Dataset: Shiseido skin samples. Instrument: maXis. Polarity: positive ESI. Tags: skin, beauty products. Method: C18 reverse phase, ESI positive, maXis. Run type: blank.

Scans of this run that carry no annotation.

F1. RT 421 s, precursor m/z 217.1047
above 70% of base peak: 217.1046
10-30%: 80.9457,105.8564,130.9809,132.9990,193.0555,214.1677
below 10%: 106.9759,131.0704,157.0710,160.0829

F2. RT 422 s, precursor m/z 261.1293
above 70% of base peak: 261.1306
10-30%: 212.1147
below 10%: 113.9612,122.0389,132.9856,155.9863,159.9428,159.9675,160.9871,164.0090,176.0613,177.9550,177.9734,179.0076,180.0549,197.1387,203.0322,203.1985,207.0555,207.8878,220.2033,237.0305

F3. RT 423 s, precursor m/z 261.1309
above 70% of base peak: 261.1329
10-30%: 213.0111,215.1297
below 10%: 175.0254,177.9598,178.8400,178.9992,203.1536,219.0251,245.0289,259.1336

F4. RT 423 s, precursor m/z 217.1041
above 70% of base peak: 217.1039
10-30%: 88.9655,112.9939
below 10%: 90.9571,177.0016

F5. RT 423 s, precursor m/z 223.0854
above 70% of base peak: 181.0372
30-70%: 163.0246
10-30%: 97.0322,104.9597,145.0172,201.0564,206.1262

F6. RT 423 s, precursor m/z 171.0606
above 70% of base peak: 171.0611
30-70%: 108.0385,135.1182
10-30%: 130.0591,151.0320

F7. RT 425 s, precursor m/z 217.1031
above 70% of base peak: 217.1060
10-30%: 80.9524,132.9579,161.0077,174.0261,183.1124
below 10%: 100.9456,128.1340,146.0392

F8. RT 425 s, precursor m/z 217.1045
above 70% of base peak: 217.1063
10-30%: 111.9826,174.0322,193.0369
below 10%: 145.0450,155.9973,156.9693

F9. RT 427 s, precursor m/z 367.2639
above 70% of base peak: 367.2650
30-70%: 80.9483,265.2970,265.8784,287.2197,343.6855,351.2935,365.1285,365.2811
10-30%: 266.9421,284.1391,301.8835

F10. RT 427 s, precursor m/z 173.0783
above 70% of base peak: 173.0780
10-30%: 88.9350,97.9678,113.0753,113.9630,131.9820,133.0196,133.0431,148.9894
below 10%: 151.0258

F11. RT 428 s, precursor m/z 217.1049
above 70% of base peak: 159.0157,201.1455
30-70%: 174.9688

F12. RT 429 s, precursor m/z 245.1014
above 70% of base peak: 245.0975
10-30%: 132.9628,167.0377,201.9834,203.0253,212.1422,227.1259
below 10%: 151.9173,181.1320,218.0205

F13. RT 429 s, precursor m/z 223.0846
above 70% of base peak: 181.0403
30-70%: 163.0266
10-30%: 84.9606,163.1057,165.0377,169.0223,181.0117,185.0918,193.0032,204.0954,205.0383

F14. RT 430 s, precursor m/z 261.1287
above 70% of base peak: 261.1314
10-30%: 118.9424,179.0284,208.0028,226.0252
below 10%: 135.9550,136.9474,160.9709,182.0851,185.1059

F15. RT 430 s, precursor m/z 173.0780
above 70% of base peak: 173.0753
30-70%: 129.9947
10-30%: 133.0163,143.9875,149.0207,151.0312

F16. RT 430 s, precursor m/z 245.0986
above 70% of base peak: 245.0995
30-70%: 204.0133
10-30%: 163.9635,180.0148,194.1308,201.1093,221.1225,226.1736,233.1483
below 10%: 221.7648,243.1190

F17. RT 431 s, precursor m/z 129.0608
above 70% of base peak: 85.0414,108.9603

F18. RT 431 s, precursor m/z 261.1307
above 70% of base peak: 118.9437,143.9955,176.9745,179.0226,202.0431,207.1358,220.0085,220.0293,243.1039
30-70%: 154.9595,158.9697,159.9681,173.0309,177.9749,203.0312,219.0282

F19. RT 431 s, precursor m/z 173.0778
above 70% of base peak: 173.0775
30-70%: 133.0191
10-30%: 111.9835,125.9712,131.1161,156.0067
below 10%: 146.9781

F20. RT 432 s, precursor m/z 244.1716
above 70% of base peak: 221.1449,228.2059,241.1458
30-70%: 227.1425

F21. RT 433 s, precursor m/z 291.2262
above 70% of base peak: 165.1695,195.0070,212.9758,224.1524
30-70%: 249.0156

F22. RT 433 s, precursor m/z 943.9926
above 70% of base peak: 943.9929
below 10%: 195.9991,219.1727,250.1824,308.1476,387.8535,510.7496,529.9231,534.7689,545.2642,626.2545,652.7817,695.9999,700.9278,732.1713,761.7294,786.6844,792.6679,860.9648,881.4471,891.6471,905.2719

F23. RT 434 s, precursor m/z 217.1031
above 70% of base peak: 217.1036
30-70%: 193.0734
10-30%: 161.0963,188.1040

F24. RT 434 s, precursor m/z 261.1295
above 70% of base peak: 261.1304
10-30%: 107.0722,179.0194,208.0150,219.9993,229.1296
below 10%: 174.1040,219.1503,221.0069

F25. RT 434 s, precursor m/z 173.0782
above 70% of base peak: 173.0800
10-30%: 135.9449,156.0042

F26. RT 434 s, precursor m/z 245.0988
above 70% of base peak: 245.0994
30-70%: 212.7742
10-30%: 219.0400,223.0973,228.0828
below 10%: 112.9909

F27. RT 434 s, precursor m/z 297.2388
above 70% of base peak: 176.1305,297.2369
30-70%: 193.9722,194.0932,211.2013,219.1687,279.1757,295.2534
below 10%: 279.2239

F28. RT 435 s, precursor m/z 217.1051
above 70% of base peak: 217.1052
10-30%: 195.0667
below 10%: 136.9437,151.0228,193.1108

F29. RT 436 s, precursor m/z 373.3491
above 70% of base peak: 331.3088
30-70%: 95.0825,267.1270,275.9585,285.0072,295.2318,298.2603,312.9770,324.9290,326.8538,331.3416,332.3134,349.2608,349.3030,371.2130
10-30%: 314.1964,332.2868,348.2278,350.0223,351.1946
below 10%: 217.9844

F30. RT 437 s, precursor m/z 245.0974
above 70% of base peak: 245.0991
30-70%: 221.1486
10-30%: 107.9750,185.1299,203.0326,204.0307,212.2495
